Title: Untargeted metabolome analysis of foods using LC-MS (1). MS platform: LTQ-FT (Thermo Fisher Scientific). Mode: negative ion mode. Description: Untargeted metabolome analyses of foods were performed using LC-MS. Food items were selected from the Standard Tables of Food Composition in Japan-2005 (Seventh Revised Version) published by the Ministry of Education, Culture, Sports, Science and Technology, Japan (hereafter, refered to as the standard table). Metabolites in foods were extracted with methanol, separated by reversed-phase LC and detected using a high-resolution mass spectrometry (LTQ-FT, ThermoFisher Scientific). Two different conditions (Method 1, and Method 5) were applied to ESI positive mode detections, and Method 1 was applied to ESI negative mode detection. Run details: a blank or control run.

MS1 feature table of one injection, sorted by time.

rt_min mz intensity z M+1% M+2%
0.13 690.528 1.4e3 - - -
0.13 613.803 1.3e3 - - -
0.13 789.173 1.1e3 - - -
0.29 613.824 1.3e3 - - -
0.29 552.446 8.3e2 - - -
0.37 394.595 7.2e2 - - -
0.41 690.507 1.4e3 - - -
0.41 789.151 1.1e3 - - -
0.41 394.580 7.7e2 - - -
0.41 424.931 7.4e2 - - -
0.45 613.800 1.2e3 - - -
0.45 1381.026 7.8e2 - - -
0.45 613.793 6.6e2 - - -
0.53 424.948 7.1e2 - - -
0.53 460.360 5.2e2 - - -
0.62 920.715 5.3e2 - - -
0.67 690.526 1.4e3 - - -
0.67 552.429 9.7e2 - - -
0.67 394.590 7.3e2 - - -
0.67 424.943 6.9e2 - - -
0.67 1104.835 5.4e2 - - -
0.71 552.437 9.1e2 - - -
0.71 424.950 6.7e2 - - -
0.71 394.597 6.5e2 - - -
0.88 789.189 9.7e2 - - -
0.93 613.842 1.1e3 - - -
1.05 1381.058 7.9e2 - - -
1.10 613.825 1.5e3 - - -
1.10 690.550 1.5e3 - - -
1.10 789.199 1.1e3 - - -
1.10 424.956 6.9e2 - - -
1.10 920.726 5.5e2 - - -
1.18 613.794 1.2e3 - - -
1.18 690.515 1.1e3 - - -
1.18 552.418 8.1e2 - - -
1.18 424.936 6.1e2 - - -
1.30 789.135 5.7e2 - - -
1.38 552.451 7.9e2 - - -
1.38 789.212 7.7e2 - - -
1.54 613.843 5.9e2 - - -
1.58 552.421 7.1e2 - - -
1.66 690.527 1.2e3 - - -
1.71 690.515 1.1e3 - - -
1.75 920.719 6.2e2 - - -
1.79 552.443 9.1e2 - - -
1.83 690.550 1.4e3 - - -
1.91 613.791 1.4e3 - - -
1.91 789.160 1.1e3 - - -
1.91 424.935 8.1e2 - - -
1.91 394.584 6.8e2 - - -
1.91 460.346 5.9e2 - - -
1.99 613.824 1.6e3 - - -
1.99 394.604 8.7e2 - - -
1.99 424.957 8.5e2 - - -
1.99 502.223 6.3e2 - - -
2.18 613.816 1.5e3 - - -
2.18 552.436 9.2e2 - - -
2.18 394.596 7.4e2 - - -
2.18 460.360 6.2e2 - - -
2.18 502.214 5.7e2 - - -
2.21 690.536 1.5e3 - - -
2.21 789.190 1.1e3 - - -
2.21 424.952 8.6e2 - - -
2.21 1381.039 7.5e2 - - -
2.25 1104.842 6.0e2 - - -
2.29 394.596 8.5e2 - - -
2.49 613.774 6.1e2 - - -
2.49 552.398 5.2e2 - - -
2.59 690.507 1.5e3 - - -
2.59 424.932 8.7e2 - - -
2.59 394.581 7.4e2 - - -
2.59 920.672 6.7e2 - - -
2.72 552.427 9.9e2 - - -
2.76 613.807 1.5e3 - - -
2.76 424.946 8.3e2 - - -
2.76 460.355 6.4e2 - - -
2.80 690.524 1.5e3 - - -
2.84 613.799 1.4e3 - - -
2.84 789.163 1.0e3 - - -
2.84 552.419 9.5e2 - - -
2.84 394.587 8.2e2 - - -
2.84 424.939 7.3e2 - - -
2.88 460.349 5.5e2 - - -
2.97 1381.009 7.6e2 - - -
3.00 789.184 9.7e2 - - -
3.05 690.503 1.4e3 - - -
3.05 552.410 6.7e2 - - -
3.05 394.583 6.6e2 - - -
3.09 690.516 1.5e3 - - -
3.09 613.793 1.4e3 - - -
3.17 613.781 1.4e3 - - -
3.17 789.143 1.0e3 - - -
3.17 552.404 8.3e2 - - -
3.17 460.338 5.3e2 - - -
3.21 613.769 1.4e3 - - -
3.21 424.919 7.4e2 - - -
3.25 690.475 6.1e2 - - -
3.41 613.825 5.8e2 - - -
3.49 552.427 9.7e2 - - -
3.49 1381.027 8.5e2 - - -
3.49 394.592 7.6e2 - - -
3.49 460.355 5.9e2 - - -
3.54 613.784 1.2e3 1 12 -
3.54 613.771 7.6e2 - - -
3.58 424.943 7.9e2 - - -
3.66 613.815 9.7e2 - - -
3.66 552.434 6.8e2 - - -
3.70 690.542 1.0e3 - - -
3.70 789.189 7.7e2 - - -
3.74 613.807 1.4e3 - - -
3.74 502.205 5.2e2 - - -
3.78 789.173 1.1e3 - - -
3.83 1104.833 6.4e2 - - -
3.83 460.361 5.8e2 - - -
3.90 613.800 1.0e3 - - -
3.99 690.511 1.6e3 - - -
3.99 613.790 1.5e3 - - -
3.99 552.411 9.9e2 - - -
3.99 424.931 8.7e2 - - -
3.99 394.581 7.8e2 - - -
3.99 460.341 6.4e2 - - -
3.99 920.674 6.0e2 - - -
3.99 502.193 5.6e2 - - -
4.08 690.498 7.8e2 - - -
4.16 613.838 5.6e2 - - -
4.25 552.446 8.4e2 - - -
4.25 424.961 6.8e2 - - -
4.25 1104.870 5.2e2 - - -
4.29 690.553 1.4e3 - - -
4.29 789.201 9.8e2 - - -
4.29 394.607 6.7e2 - - -
4.32 424.956 6.2e2 - - -
4.41 690.541 1.4e3 - - -
4.41 613.816 1.4e3 - - -
4.41 552.435 8.8e2 - - -
4.41 394.600 7.0e2 - - -
4.54 789.167 1.1e3 - - -
4.54 552.426 8.2e2 - - -
4.54 424.946 6.5e2 - - -
4.54 502.208 5.6e2 - - -
4.58 613.804 1.6e3 - - -
4.58 920.690 6.2e2 - - -
4.62 789.195 5.6e2 - - -
4.66 690.523 1.5e3 - - -
4.66 552.417 1.0e3 - - -
4.66 1104.814 6.2e2 - - -
4.66 460.352 5.8e2 - - -
4.66 502.200 5.5e2 - - -
4.71 613.784 1.0e3 - - -
4.80 690.505 9.4e2 - - -
4.84 613.822 7.8e2 - - -
4.84 552.440 5.5e2 - - -
4.88 552.430 1.1e3 - - -
4.88 789.178 1.1e3 - - -
4.88 424.948 9.4e2 - - -
4.88 394.594 8.8e2 - - -
4.88 1104.838 6.5e2 - - -
4.92 789.132 7.5e2 - - -
4.92 552.405 5.2e2 - - -
4.96 613.794 1.3e3 - - -
5.00 690.539 1.3e3 - - -
5.00 1348.944 5.5e2 - - -
5.12 690.519 1.5e3 - - -
5.12 424.942 7.0e2 - - -
5.12 394.589 6.2e2 - - -
5.18 920.703 6.5e2 - - -
5.23 394.585 8.2e2 - - -
5.23 1381.003 7.7e2 - - -
5.33 394.581 5.5e2 - - -
5.37 690.535 1.6e3 - - -
5.41 460.361 6.3e2 - - -
5.41 502.208 5.2e2 - - -
5.60 394.598 7.0e2 - - -
5.87 424.960 7.4e2 - - -
5.87 552.450 5.5e2 - - -
5.91 690.563 1.4e3 - - -
5.91 613.835 1.2e3 - - -
6.00 613.815 1.3e3 - - -
6.00 789.190 9.6e2 - - -
6.00 424.951 6.8e2 - - -
6.11 690.516 1.3e3 - - -
6.11 613.794 1.2e3 - - -
6.11 789.160 9.3e2 - - -
6.16 394.594 7.4e2 - - -
6.21 613.806 1.4e3 - - -
6.21 789.175 1.1e3 - - -
6.21 552.427 9.4e2 - - -
6.21 920.699 5.9e2 - - -
6.21 307.856 5.5e2 - - -
6.38 660.708 1.1e3 1 21 -
6.38 552.401 1.0e3 - - -
6.38 460.334 6.4e2 - - -
6.46 424.921 7.1e2 - - -
6.46 1104.781 6.5e2 - - -
6.46 394.569 6.2e2 - - -
6.46 502.177 5.2e2 - - -
6.52 690.497 1.6e3 - - -
6.52 613.775 1.5e3 - - -
6.52 394.573 9.2e2 - - -
6.52 424.928 8.5e2 - - -
6.52 502.183 6.0e2 - - -
6.57 789.136 1.1e3 - - -
6.62 394.578 8.6e2 - - -
6.66 613.782 1.5e3 - - -
6.66 1380.960 7.8e2 - - -
6.66 460.338 6.2e2 - - -
6.69 613.755 8.0e2 - - -
6.75 690.479 1.1e3 - - -
6.75 613.764 1.0e3 - - -
6.75 552.389 7.4e2 - - -
6.75 394.566 5.9e2 - - -
6.80 424.924 7.2e2 - - -
6.88 613.796 1.0e3 - - -
6.88 552.424 7.2e2 - - -
6.97 1348.941 5.6e2 - - -
7.02 690.480 1.2e3 - - -
7.02 424.917 6.1e2 - - -
7.07 552.407 9.0e2 - - -
7.07 424.931 7.0e2 - - -
7.07 502.188 5.3e2 - - -
7.12 789.154 1.1e3 - - -
7.12 394.582 7.2e2 - - -
7.21 690.494 1.1e3 - - -
7.21 394.571 6.1e2 - - -
7.21 424.921 5.4e2 - - -
7.25 424.943 5.7e2 - - -
7.29 789.142 1.0e3 - - -
7.34 613.793 1.5e3 - - -
7.34 552.415 9.8e2 - - -
7.34 424.934 8.9e2 - - -
7.34 394.582 8.4e2 - - -
7.34 1380.995 7.4e2 - - -
7.34 460.347 5.5e2 - - -
7.34 1104.807 5.4e2 - - -
7.38 690.518 1.5e3 - - -
7.54 613.821 1.1e3 - - -
7.54 424.939 8.1e2 - - -
7.54 920.677 6.6e2 - - -
7.59 552.441 8.1e2 - - -
7.59 1381.052 5.9e2 - - -
7.62 424.951 5.6e2 - - -
7.70 789.181 8.7e2 - - -
7.70 352.854 7.5e2 - - -
7.79 613.802 1.5e3 - - -
7.79 552.424 1.1e3 - - -
7.79 424.944 8.4e2 - - -
7.79 460.355 6.4e2 - - -
7.84 394.595 7.4e2 - - -
7.95 690.513 1.4e3 - - -
7.95 424.935 7.6e2 - - -
7.95 394.583 6.7e2 - - -
8.20 789.170 1.1e3 - - -
8.24 920.697 6.5e2 - - -
8.24 1104.809 5.7e2 - - -
8.41 789.189 9.3e2 - - -
8.41 394.598 6.4e2 - - -
8.47 613.808 1.4e3 - - -
8.47 502.207 6.2e2 - - -
8.53 552.430 1.1e3 - - -
8.53 394.593 7.6e2 - - -
8.53 424.945 7.6e2 - - -
8.57 394.603 6.7e2 - - -
8.57 424.958 6.2e2 - - -
8.80 502.197 6.2e2 - - -
8.85 613.801 1.5e3 - - -
8.85 552.423 8.7e2 - - -
8.93 690.512 1.5e3 - - -
8.93 789.155 9.9e2 - - -
8.93 920.679 6.0e2 - - -
8.97 613.791 1.5e3 - - -
9.01 613.814 1.5e3 - - -
9.01 552.437 9.8e2 - - -
9.01 789.188 9.6e2 - - -
9.06 613.782 1.3e3 - - -
9.06 424.931 5.7e2 - - -
9.06 920.664 5.6e2 - - -
9.10 552.408 7.8e2 - - -
9.15 424.945 7.0e2 - - -
9.15 460.355 5.4e2 - - -
9.20 394.580 6.2e2 - - -
9.27 613.804 1.4e3 - - -
9.27 552.425 1.0e3 - - -
9.31 424.938 6.9e2 - - -
9.44 690.538 1.6e3 - - -
9.44 613.813 1.5e3 - - -
9.44 394.597 8.5e2 - - -
9.53 394.592 9.1e2 - - -
9.53 424.944 7.9e2 - - -
9.53 920.695 6.1e2 - - -
9.57 552.443 9.5e2 - - -
9.57 424.955 7.1e2 - - -
9.62 789.171 1.1e3 - - -
9.62 1104.826 5.8e2 - - -
9.71 789.209 6.7e2 - - -
9.81 552.460 7.2e2 - - -
9.93 690.539 1.6e3 - - -
9.93 613.813 1.6e3 - - -
9.93 789.186 1.1e3 - - -
9.93 552.435 1.0e3 - - -
9.93 394.597 8.5e2 - - -
9.93 424.950 7.9e2 - - -
9.93 920.713 6.6e2 - - -
9.93 502.212 6.0e2 - - -
9.93 460.363 5.2e2 - - -
9.93 1104.847 5.2e2 - - -
9.97 613.788 1.4e3 - - -
10.06 789.155 9.8e2 - - -
10.06 552.417 6.5e2 - - -
10.06 920.678 5.8e2 - - -
10.23 613.827 1.1e3 - - -
10.23 920.727 5.7e2 - - -
10.28 424.969 5.2e2 - - -
10.32 502.214 5.2e2 - - -
10.42 424.963 5.2e2 - - -
10.48 316.948 1.9e3 - - -
10.48 613.821 1.5e3 - - -
10.48 384.935 1.5e3 - - -
10.48 248.960 1.0e3 - - -
10.48 789.198 1.0e3 - - -
10.48 394.602 8.6e2 - - -
10.48 424.958 8.4e2 - - -
10.48 666.840 7.2e2 - - -
10.48 326.903 6.5e2 - - -
10.48 598.853 6.2e2 - - -
10.48 190.928 5.5e2 - - -
10.48 1104.861 5.5e2 - - -
10.48 235.926 5.4e2 - - -
10.54 690.549 1.5e3 - - -
10.54 552.441 9.3e2 - - -
10.54 424.953 7.3e2 - - -
10.54 460.369 5.7e2 - - -
10.61 690.520 1.4e3 - - -
10.72 394.595 6.6e2 - - -
10.72 517.348 5.6e2 - - -
10.79 480.494 7.3e2 - - -
10.83 552.430 8.5e2 - - -
10.83 424.946 6.0e2 - - -
10.87 613.789 1.2e3 - - -
10.87 424.934 6.3e2 - - -
10.87 394.578 6.2e2 - - -
11.13 613.821 1.5e3 - - -
11.13 789.196 1.0e3 - - -
11.13 552.440 8.9e2 - - -
11.13 394.602 8.3e2 - - -
11.13 424.957 7.9e2 - - -
11.13 502.219 5.4e2 - - -
11.22 394.589 8.0e2 - - -
11.31 690.516 1.5e3 - - -
11.31 789.157 1.1e3 - - -
11.31 552.415 9.8e2 - - -
11.31 394.582 8.7e2 - - -
11.31 502.195 6.0e2 - - -
11.35 552.422 9.8e2 - - -
11.39 424.946 6.3e2 - - -
11.48 690.524 1.4e3 - - -
11.52 613.801 1.5e3 - - -
11.52 789.167 1.1e3 - - -
11.52 394.595 6.2e2 - - -
11.56 424.941 7.1e2 - - -
11.56 460.352 5.3e2 - - -
11.69 690.505 1.6e3 - - -
11.69 920.664 6.4e2 - - -
11.69 502.187 5.6e2 - - -
11.73 394.577 7.3e2 - - -
11.77 424.920 6.9e2 - - -
11.82 690.492 1.4e3 - - -
11.82 613.769 1.3e3 - - -
11.82 552.393 8.7e2 - - -
11.82 394.571 6.8e2 - - -
11.87 387.114 5.4e2 - - -
11.87 517.969 5.3e2 - - -
11.95 613.783 1.4e3 - - -
11.95 789.145 1.1e3 - - -
11.95 552.406 9.1e2 - - -
11.95 424.930 7.6e2 - - -
12.12 613.799 1.2e3 - - -
12.12 1381.006 7.8e2 - - -
12.12 1104.817 6.0e2 - - -
12.12 920.682 5.7e2 - - -
12.16 690.516 1.4e3 - - -
12.16 789.157 1.1e3 - - -
12.16 552.419 8.6e2 - - -
12.16 394.585 7.1e2 - - -
12.20 789.167 1.1e3 - - -
12.29 613.801 1.5e3 - - -
12.29 552.423 9.7e2 - - -
12.29 502.201 5.9e2 - - -
12.29 460.354 5.4e2 - - -
12.32 789.179 1.0e3 - - -
12.32 552.429 9.1e2 - - -
12.32 394.596 8.1e2 - - -
12.32 424.945 8.0e2 - - -
12.32 502.208 5.8e2 - - -
12.41 613.825 1.1e3 - - -
12.41 789.196 8.2e2 - - -
12.41 552.444 6.5e2 - - -
12.41 424.951 5.7e2 - - -
12.49 394.591 7.0e2 - - -
12.53 690.538 1.3e3 - - -
12.57 552.435 8.0e2 - - -
